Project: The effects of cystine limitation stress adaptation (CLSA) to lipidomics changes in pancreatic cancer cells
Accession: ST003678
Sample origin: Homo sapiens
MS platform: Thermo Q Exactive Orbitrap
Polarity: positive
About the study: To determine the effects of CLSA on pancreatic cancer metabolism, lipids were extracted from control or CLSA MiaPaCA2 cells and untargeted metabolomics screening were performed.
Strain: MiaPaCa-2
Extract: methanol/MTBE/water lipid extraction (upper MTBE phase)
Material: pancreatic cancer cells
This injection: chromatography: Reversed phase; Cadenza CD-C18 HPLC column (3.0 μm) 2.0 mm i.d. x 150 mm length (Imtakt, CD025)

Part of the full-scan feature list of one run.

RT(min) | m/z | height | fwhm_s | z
17.79 | 171.1492 | 1.4e6 | 27 | -
17.79 | 742.5292 | 1.2e6 | 18 | -
17.81 | 738.5298 | 1.8e6 | 9 | -
17.81 | 329.0052 | 5.6e5 | 27 | -
17.81 | 251.1853 | 5.4e5 | 45 | -
17.85 | 790.5750 | 3.8e6 | 11 | -
17.85 | 828.5508 | 3.1e6 | 15 | 1
17.85 | 201.6408 | 2.4e6 | 9 | -
17.85 | 907.6905 | 1.9e6 | 9 | -
17.85 | 272.1492 | 5.5e5 | 35 | -
17.90 | 741.5264 | 4.9e6 | 24 | -
17.94 | 778.5748 | 5.3e6 | 15 | 1
17.94 | 786.5281 | 4.7e6 | 15 | 1
17.94 | 804.5905 | 4.4e6 | 16 | -
17.94 | 778.5384 | 2.4e6 | 9 | 1
17.94 | 691.5460 | 2.2e6 | 24 | -
18.00 | 760.5126 | 6.0e6 | 15 | 1
18.00 | 742.5748 | 2.7e6 | 16 | 1
18.00 | 153.1387 | 2.5e6 | 19 | -
18.00 | 404.2645 | 2.0e6 | 21 | -
18.00 | 232.1544 | 1.4e6 | 26 | -
18.00 | 318.2275 | 9.6e5 | 13 | -
18.00 | 418.2439 | 8.9e5 | 21 | -
18.00 | 194.1542 | 7.9e5 | 18 | -
18.00 | 719.5708 | 7.3e5 | 13 | -
18.00 | 173.2095 | 7.1e5 | 22 | -
18.00 | 316.1758 | 7.1e5 | 18 | -
18.00 | 277.1799 | 6.7e5 | 13 | -
18.00 | 360.2017 | 5.8e5 | 13 | -
18.00 | 171.1573 | 5.6e5 | 24 | -
18.05 | 418.2801 | 3.0e6 | 16 | -
18.05 | 406.2803 | 2.5e6 | 16 | -
18.05 | 362.2538 | 2.1e6 | 21 | -
18.05 | 212.2010 | 2.1e6 | 19 | -
18.05 | 376.2332 | 1.7e6 | 23 | -
18.05 | 402.2855 | 1.7e6 | 19 | -
18.05 | 390.2852 | 1.6e6 | 16 | -
18.05 | 374.2540 | 1.6e6 | 13 | -
18.05 | 434.2749 | 1.6e6 | 16 | -
18.05 | 446.3113 | 1.5e6 | 13 | -
18.05 | 420.2595 | 1.5e6 | 19 | -
18.05 | 388.2697 | 1.5e6 | 13 | -
18.05 | 364.2332 | 1.4e6 | 16 | -
18.05 | 346.2590 | 1.4e6 | 19 | -
18.05 | 432.2959 | 1.3e6 | 16 | -
18.05 | 378.2487 | 1.3e6 | 13 | -
18.05 | 448.2909 | 1.3e6 | 16 | -
18.05 | 360.2379 | 1.3e6 | 22 | -
18.05 | 332.2434 | 1.3e6 | 13 | -
18.05 | 330.2277 | 1.2e6 | 21 | -
18.05 | 390.2488 | 1.2e6 | 13 | -
18.05 | 346.2228 | 1.1e6 | 13 | -
18.05 | 288.2169 | 1.1e6 | 13 | -
18.05 | 392.2646 | 9.9e5 | 16 | -
18.05 | 304.2120 | 9.8e5 | 13 | -
18.05 | 492.3177 | 9.2e5 | 16 | -
18.05 | 260.1494 | 9.1e5 | 20 | -
18.05 | 344.2432 | 8.9e5 | 13 | -
18.05 | 520.3489 | 8.2e5 | 13 | -
18.05 | 476.3225 | 7.7e5 | 16 | -
18.05 | 290.1963 | 7.4e5 | 13 | -
18.05 | 400.2698 | 7.3e5 | 19 | -
18.05 | 464.3227 | 6.8e5 | 13 | -
18.05 | 372.2746 | 6.6e5 | 13 | -
18.05 | 166.1228 | 6.0e5 | 16 | -
18.05 | 463.3102 | 5.9e5 | 13 | -
18.05 | 242.2843 | 5.2e5 | 34 | -
18.05 | 703.5467 | 5.2e5 | 13 | -
18.05 | 316.2123 | 4.8e5 | 16 | -
18.05 | 171.1016 | 4.6e5 | 24 | -
18.11 | 816.5540 | 2.9e6 | 10 | 1
18.11 | 536.3435 | 1.1e6 | 13 | -
18.11 | 217.1072 | 8.5e5 | 23 | -
18.11 | 266.1600 | 7.5e5 | 16 | -
18.11 | 188.1283 | 6.6e5 | 42 | -
18.11 | 180.1384 | 6.5e5 | 13 | -
18.16 | 752.5586 | 4.8e6 | 15 | 1
18.16 | 818.6052 | 2.6e6 | 11 | 1
18.16 | 327.0082 | 6.9e5 | 22 | -
18.22 | 738.5072 | 2.2e6 | 17 | -
18.22 | 830.5678 | 1.6e6 | 10 | -
18.24 | 917.5943 | 2.4e6 | 8 | -
18.24 | 202.1445 | 1.5e6 | 11 | -
18.28 | 748.5272 | 3.1e6 | 26 | -
18.28 | 728.5231 | 1.8e6 | 17 | -
18.30 | 610.1839 | 5.2e6 | 8 | 1
18.33 | 690.5065 | 1.3e6 | 6 | -
18.35 | 195.6408 | 1.1e6 | 7 | -
18.37 | 780.5520 | 9.8e5 | 14 | -
18.40 | 189.6408 | 1.2e6 | 7 | -
18.40 | 664.4909 | 1.1e6 | 12 | -
18.45 | 1024.6775 | 4.8e6 | 9 | -
18.45 | 816.5909 | 3.0e6 | 8 | 1
18.49 | 183.1368 | 3.7e6 | 9 | -
18.51 | 754.5745 | 5.6e6 | 7 | 1
18.51 | 780.5903 | 4.1e6 | 12 | -
18.51 | 754.5370 | 2.1e6 | 7 | -
18.51 | 204.1230 | 7.8e5 | 15 | -
18.57 | 678.5440 | 4.8e6 | 9 | 1
18.57 | 742.5739 | 3.1e6 | 9 | -
18.57 | 279.1590 | 2.0e6 | 10 | -
18.60 | 184.0728 | 4.6e6 | 12 | -
18.60 | 175.8921 | 2.2e6 | 7 | -
18.62 | 930.6059 | 1.5e6 | 11 | -
18.66 | 196.1448 | 1.8e6 | 7 | -
18.70 | 680.4811 | 2.8e6 | 11 | -
18.70 | 904.5910 | 2.3e6 | 10 | -
18.72 | 780.5526 | 1.8e6 | 12 | -
18.76 | 189.6406 | 2.7e6 | 9 | -
18.76 | 757.8993 | 2.2e6 | 11 | -
18.82 | 262.1648 | 1.4e6 | 16 | -
18.82 | 192.1383 | 1.4e6 | 23 | -
18.82 | 234.1336 | 7.1e5 | 23 | -
18.84 | 770.5691 | 2.6e6 | 15 | -
18.84 | 278.1599 | 1.6e6 | 18 | -
18.84 | 212.2009 | 8.3e5 | 30 | -
18.89 | 664.4913 | 5.8e6 | 9 | -
18.89 | 730.5735 | 3.4e6 | 10 | -
18.89 | 704.5569 | 2.1e6 | 13 | -
18.89 | 171.1492 | 1.4e6 | 16 | -
18.92 | 530.4785 | 5.6e6 | 9 | -
18.92 | 172.2059 | 2.6e6 | 28 | -
18.92 | 155.1542 | 2.0e6 | 40 | -
18.92 | 204.1232 | 1.3e6 | 69 | -
18.92 | 290.1599 | 1.2e6 | 17 | -
18.92 | 248.1494 | 6.3e5 | 18 | -
18.97 | 682.5612 | 5.4e6 | 9 | -
18.97 | 712.5284 | 2.9e6 | 9 | -
18.97 | 860.6165 | 2.4e6 | 21 | -
18.97 | 738.5432 | 2.3e6 | 9 | -
19.00 | 524.5043 | 4.6e6 | 10 | -
19.00 | 736.5853 | 3.3e6 | 12 | -
19.00 | 158.1904 | 2.3e6 | 12 | -
19.00 | 806.5681 | 6.9e5 | 13 | -
19.00 | 392.2282 | 6.2e5 | 13 | -
19.04 | 886.6322 | 3.8e6 | 10 | 1
19.04 | 717.5916 | 2.6e6 | 13 | -
19.04 | 322.1861 | 2.2e6 | 23 | -
19.08 | 848.6162 | 4.8e6 | 11 | -
19.08 | 863.5645 | 1.8e6 | 9 | -
19.08 | 149.0234 | 7.1e5 | 27 | -
19.08 | 304.1755 | 4.8e5 | 17 | -
19.11 | 778.5362 | 2.6e6 | 8 | -
19.11 | 408.2231 | 5.4e5 | 15 | -
19.15 | 522.5980 | 4.1e6 | 8 | -
19.15 | 334.1860 | 2.7e6 | 28 | -
19.18 | 556.4943 | 4.8e6 | 9 | -
19.18 | 530.4783 | 4.5e6 | 11 | -
19.18 | 582.5102 | 3.9e6 | 9 | -
19.18 | 718.5323 | 3.6e6 | 13 | -
19.18 | 887.5634 | 3.4e6 | 12 | -
19.18 | 363.2529 | 2.4e6 | 10 | -
19.18 | 318.1910 | 1.6e6 | 14 | -
19.18 | 627.5358 | 1.5e6 | 9 | -
19.22 | 930.6077 | 3.6e6 | 14 | 1
19.26 | 186.6407 | 1.7e6 | 10 | -
19.29 | 746.5005 | 3.2e6 | 10 | -
19.29 | 828.5598 | 2.4e6 | 10 | 1
19.29 | 184.0730 | 1.9e6 | 18 | -
19.32 | 812.5445 | 4.7e6 | 10 | 1
19.32 | 577.5190 | 3.0e6 | 7 | 1
19.38 | 192.1459 | 2.1e6 | 7 | -
19.40 | 704.5584 | 1.6e6 | 9 | -
19.43 | 221.1172 | 1.4e6 | 46 | -
19.45 | 736.5121 | 2.9e6 | 13 | -
19.45 | 170.1539 | 2.5e6 | 32 | -
19.45 | 172.2058 | 2.2e6 | 15 | -
19.49 | 780.5533 | 4.2e6 | 21 | 1
19.49 | 684.2033 | 3.4e6 | 8 | 1
19.49 | 608.5250 | 2.9e6 | 10 | -
19.49 | 781.5931 | 1.8e6 | 9 | -
19.49 | 740.5489 | 8.5e5 | 8 | -
19.56 | 825.6495 | 2.9e6 | 9 | -
19.56 | 746.5118 | 2.3e6 | 9 | -
19.56 | 408.2229 | 5.4e5 | 21 | -
19.60 | 863.6352 | 5.9e6 | 10 | 1
19.60 | 702.5885 | 2.5e6 | 10 | -
19.60 | 851.6645 | 1.4e6 | 17 | -
19.60 | 775.5946 | 1.3e6 | 15 | -
19.60 | 262.1651 | 1.2e6 | 26 | -
19.60 | 295.2102 | 5.0e5 | 18 | -
19.60 | 329.0052 | 4.1e5 | 22 | -
19.60 | 452.2496 | 4.0e5 | 17 | -
19.64 | 792.5905 | 3.0e6 | 10 | -
19.64 | 700.5283 | 2.9e6 | 15 | 1
19.64 | 234.1337 | 9.9e5 | 33 | -
19.64 | 436.2548 | 9.4e5 | 13 | -
19.64 | 306.1912 | 9.2e5 | 55 | -
19.64 | 266.1601 | 5.1e5 | 15 | -
19.69 | 144.1747 | 3.9e6 | 37 | -
19.69 | 334.1861 | 2.7e6 | 32 | -
19.69 | 158.1905 | 2.4e6 | 21 | -
19.69 | 198.1854 | 2.4e6 | 23 | -
19.69 | 322.1862 | 2.2e6 | 23 | -
19.69 | 278.1602 | 1.2e6 | 13 | -
19.69 | 226.2167 | 1.1e6 | 15 | -
19.69 | 149.0234 | 1.1e6 | 26 | -
19.69 | 304.1755 | 1.0e6 | 18 | -
19.69 | 248.1493 | 9.7e5 | 17 | -
19.69 | 327.0083 | 9.6e5 | 22 | -
19.69 | 336.2017 | 9.4e5 | 15 | -
19.69 | 462.3065 | 8.0e5 | 13 | -
19.69 | 320.2064 | 4.9e5 | 17 | -
19.73 | 378.2124 | 2.8e6 | 21 | -
19.73 | 172.2061 | 2.6e6 | 22 | -
19.73 | 362.2172 | 1.9e6 | 28 | -
19.73 | 212.2010 | 1.5e6 | 13 | -
19.73 | 634.5409 | 1.4e6 | 10 | -
19.73 | 169.0861 | 1.4e6 | 15 | -
19.73 | 153.1387 | 1.3e6 | 13 | -
19.73 | 418.2802 | 9.0e5 | 13 | -
19.73 | 392.2281 | 5.9e5 | 15 | -
19.73 | 346.2226 | 5.1e5 | 11 | -
19.73 | 420.2596 | 5.0e5 | 15 | -
19.78 | 818.5702 | 4.0e6 | 10 | -
19.78 | 184.1698 | 2.0e6 | 20 | -
19.78 | 853.6793 | 1.0e6 | 19 | -
19.81 | 808.6210 | 3.4e6 | 18 | 1
19.81 | 702.5435 | 3.2e6 | 12 | -
19.81 | 764.5605 | 3.0e6 | 10 | 1
19.81 | 748.5254 | 6.2e5 | 9 | -
19.86 | 639.6403 | 5.0e6 | 9 | -
19.86 | 808.5843 | 1.6e6 | 10 | -
19.86 | 260.1494 | 5.5e5 | 24 | -
19.91 | 520.5087 | 4.5e6 | 10 | -
19.91 | 1325.1170 | 2.6e6 | 7 | -
19.93 | 706.5757 | 4.3e6 | 10 | 1
19.93 | 762.5417 | 1.6e6 | 7 | -
19.96 | 196.6485 | 3.2e6 | 11 | -
19.96 | 732.5896 | 1.9e6 | 7 | -
19.96 | 196.8996 | 9.3e5 | 11 | -
19.98 | 887.7219 | 2.2e6 | 8 | -
20.11 | 190.1444 | 6.1e6 | 14 | -
20.11 | 700.5284 | 4.1e6 | 7 | -
20.11 | 771.5758 | 4.0e6 | 12 | -
20.11 | 676.5273 | 3.7e6 | 16 | -
20.11 | 704.5589 | 3.1e6 | 10 | -
20.11 | 184.0729 | 1.4e6 | 42 | -
20.13 | 761.2669 | 4.0e6 | 12 | -
20.13 | 190.3954 | 1.4e6 | 16 | -
20.16 | 814.5598 | 3.2e6 | 8 | -
20.16 | 861.7056 | 2.8e6 | 12 | -
20.19 | 782.5691 | 3.6e6 | 17 | 1
20.21 | 758.6058 | 3.8e6 | 18 | 1
20.29 | 756.5526 | 4.1e6 | 12 | -
20.29 | 183.6407 | 3.8e6 | 10 | -
20.29 | 776.5443 | 3.3e6 | 10 | -
20.32 | 692.5231 | 2.5e6 | 21 | -
20.32 | 820.5857 | 1.9e6 | 9 | -
20.36 | 766.5741 | 5.7e6 | 12 | 1
20.36 | 772.5839 | 2.8e6 | 14 | -
20.36 | 172.2059 | 2.3e6 | 16 | -
20.41 | 784.6174 | 2.1e6 | 10 | -
20.41 | 714.5435 | 1.4e6 | 15 | -
20.41 | 783.6383 | 1.4e6 | 12 | -
20.41 | 767.5405 | 1.2e6 | 13 | -
20.41 | 765.5630 | 1.1e6 | 12 | -
20.46 | 218.1389 | 4.6e5 | 33 | -
20.48 | 906.6069 | 4.7e6 | 10 | 1
20.48 | 380.2281 | 4.1e5 | 13 | -
20.52 | 540.5354 | 5.5e6 | 9 | 1
20.52 | 784.5848 | 1.4e6 | 12 | -
20.52 | 766.5365 | 1.3e6 | 13 | -
20.52 | 759.5741 | 1.3e6 | 23 | -
20.55 | 869.6743 | 3.1e6 | 9 | 1
20.55 | 757.6222 | 2.7e6 | 11 | -
20.55 | 186.1370 | 4.5e5 | 10 | -
20.58 | 155.1542 | 1.9e6 | 24 | -
20.58 | 688.5276 | 1.7e6 | 12 | -
20.62 | 240.2322 | 3.7e5 | 19 | -
20.65 | 819.6589 | 4.4e6 | 11 | 1
20.65 | 686.5725 | 3.0e6 | 11 | 1
20.65 | 836.6166 | 2.7e6 | 10 | -
20.65 | 850.6312 | 2.5e6 | 10 | -
20.65 | 577.5204 | 2.5e6 | 11 | -
20.65 | 740.5211 | 2.5e6 | 10 | -
20.65 | 908.6203 | 1.7e6 | 17 | -
20.65 | 217.1072 | 5.8e5 | 42 | -
20.65 | 364.2565 | 4.2e5 | 32 | -
20.69 | 732.5879 | 4.5e6 | 13 | 1
20.69 | 550.6288 | 4.5e6 | 13 | 1
20.69 | 716.5593 | 2.0e6 | 7 | -
20.69 | 183.1857 | 9.3e5 | 19 | -
20.69 | 408.2234 | 8.4e5 | 21 | -
20.69 | 226.2164 | 8.0e5 | 39 | -
20.78 | 144.1748 | 3.7e6 | 36 | 1
20.78 | 221.1174 | 1.1e6 | 49 | -
20.78 | 304.1757 | 1.1e6 | 26 | -
20.78 | 418.2806 | 5.3e5 | 19 | -
20.78 | 209.2013 | 4.2e5 | 20 | -
20.78 | 420.3321 | 3.7e5 | 19 | -
20.83 | 816.5753 | 4.8e6 | 13 | 1
20.83 | 552.5352 | 3.5e6 | 10 | -
20.83 | 848.6523 | 2.1e6 | 30 | 1
20.83 | 392.2877 | 1.3e6 | 45 | -
20.83 | 392.2283 | 9.3e5 | 34 | -
20.83 | 436.2548 | 8.4e5 | 31 | -
20.87 | 690.5432 | 3.9e6 | 14 | -
20.87 | 694.6353 | 2.9e6 | 14 | -
20.87 | 540.5356 | 2.9e6 | 8 | -
20.87 | 153.1388 | 2.0e6 | 24 | -
20.87 | 652.5875 | 5.0e5 | 10 | -
20.91 | 865.5812 | 2.6e6 | 11 | -
20.91 | 782.5679 | 1.9e6 | 20 | -
20.91 | 167.1545 | 6.1e5 | 21 | -
20.91 | 348.2018 | 3.8e5 | 39 | -
20.97 | 668.6192 | 5.7e6 | 11 | 1
20.97 | 826.6325 | 5.6e6 | 15 | 1
20.97 | 810.6360 | 2.5e6 | 11 | 1
20.97 | 626.5729 | 2.3e6 | 11 | -
20.97 | 605.5500 | 1.5e6 | 17 | -
20.97 | 890.6623 | 1.3e6 | 21 | -
20.97 | 640.5884 | 4.9e5 | 17 | -
21.02 | 908.6231 | 6.0e6 | 10 | 1
21.02 | 856.5912 | 5.2e6 | 10 | -
21.02 | 891.6758 | 1.5e6 | 18 | -
21.05 | 784.6214 | 4.0e6 | 19 | 1
21.05 | 812.5426 | 1.4e6 | 13 | -
21.05 | 855.6945 | 1.3e6 | 9 | -
21.05 | 246.1338 | 4.7e5 | 20 | -
21.15 | 733.6217 | 3.5e6 | 11 | 1
21.15 | 822.6007 | 2.8e6 | 19 | 1
21.15 | 745.9476 | 1.7e6 | 11 | -
21.15 | 246.1701 | 3.7e5 | 43 | -
21.17 | 781.5931 | 3.7e6 | 12 | -
21.17 | 186.6499 | 2.9e6 | 15 | -
21.17 | 747.5390 | 2.2e6 | 9 | -
21.17 | 797.5902 | 1.6e6 | 26 | -
21.17 | 186.9009 | 6.6e5 | 9 | -
21.17 | 142.1228 | 5.1e5 | 31 | -
21.20 | 764.5437 | 5.2e6 | 10 | 1
21.20 | 816.5748 | 2.1e6 | 9 | 1
21.20 | 769.5904 | 1.8e6 | 7 | -
21.20 | 847.7271 | 1.6e6 | 7 | -
21.20 | 833.7110 | 1.5e6 | 9 | -
21.20 | 852.6474 | 1.1e6 | 26 | -
21.20 | 740.5588 | 6.6e5 | 9 | -
21.27 | 184.0733 | 1.5e6 | 14 | -
21.31 | 180.3970 | 7.1e5 | 10 | -
21.34 | 742.5733 | 5.0e6 | 19 | 1
21.34 | 758.6057 | 3.8e6 | 15 | 1
21.34 | 180.1460 | 2.7e6 | 12 | -
21.38 | 745.6224 | 3.3e6 | 10 | -
21.38 | 778.6446 | 8.7e5 | 17 | -
21.38 | 251.1854 | 4.9e5 | 24 | -
21.38 | 153.0910 | 4.3e5 | 15 | -
21.44 | 864.6475 | 5.0e6 | 14 | 1
21.44 | 144.1748 | 5.0e6 | 23 | -
21.44 | 810.6370 | 3.1e6 | 15 | 1
21.44 | 662.5723 | 2.4e6 | 18 | -
21.44 | 786.6004 | 2.4e6 | 20 | -
21.44 | 153.1387 | 1.5e6 | 38 | -
21.44 | 784.5854 | 1.3e6 | 20 | -
21.44 | 804.6642 | 1.2e6 | 24 | -
21.44 | 306.1913 | 1.1e6 | 28 | -
21.44 | 288.2171 | 9.6e5 | 17 | -
21.44 | 390.2852 | 8.7e5 | 24 | -
21.44 | 288.1806 | 7.2e5 | 29 | -
21.48 | 768.5902 | 5.9e6 | 17 | 1
21.48 | 890.6635 | 2.4e6 | 12 | 1
21.48 | 848.6531 | 1.3e6 | 12 | -
21.48 | 402.2850 | 9.4e5 | 12 | -
21.48 | 436.2545 | 8.2e5 | 15 | -
21.48 | 804.5758 | 8.0e5 | 23 | -
21.48 | 446.3114 | 7.2e5 | 23 | -
21.48 | 419.3158 | 6.6e5 | 23 | -
21.48 | 332.2432 | 6.6e5 | 26 | -
21.48 | 166.1227 | 6.4e5 | 23 | -
21.48 | 183.1018 | 5.9e5 | 23 | -
21.53 | 636.5565 | 4.9e6 | 12 | 1
21.53 | 572.5252 | 1.3e6 | 15 | -
21.53 | 706.5382 | 1.3e6 | 15 | -
21.53 | 304.1757 | 1.1e6 | 23 | -
21.53 | 364.2332 | 8.2e5 | 29 | -
21.53 | 404.2647 | 8.1e5 | 20 | -
21.53 | 141.1387 | 6.2e5 | 23 | -
21.59 | 822.6369 | 3.2e6 | 16 | -
21.59 | 766.5746 | 2.1e6 | 11 | 1
21.59 | 836.6160 | 1.9e6 | 14 | -
21.59 | 784.6222 | 1.4e6 | 14 | -
21.59 | 830.5897 | 1.1e6 | 11 | -
21.64 | 548.5046 | 2.0e6 | 11 | -
21.64 | 272.1495 | 7.7e5 | 11 | -
21.64 | 329.0052 | 7.6e5 | 32 | -
21.67 | 805.6788 | 1.9e6 | 17 | 1
21.67 | 374.2540 | 8.9e5 | 14 | -
21.67 | 432.2958 | 3.4e5 | 16 | -
21.71 | 624.5562 | 5.1e6 | 14 | 1
21.71 | 850.6684 | 4.6e6 | 14 | 1
21.71 | 838.6315 | 4.1e6 | 11 | 1
21.71 | 826.6312 | 2.3e6 | 8 | -
21.71 | 726.5412 | 1.3e6 | 14 | -
21.71 | 226.2166 | 1.3e6 | 29 | -
21.71 | 763.6340 | 1.1e6 | 20 | -
21.71 | 348.2383 | 4.8e5 | 20 | -
21.71 | 348.2018 | 4.6e5 | 26 | -
21.71 | 246.1337 | 3.4e5 | 17 | -
21.77 | 758.6054 | 5.7e6 | 13 | 1
21.77 | 875.7208 | 1.3e6 | 18 | 1
21.77 | 149.0234 | 1.1e6 | 24 | -
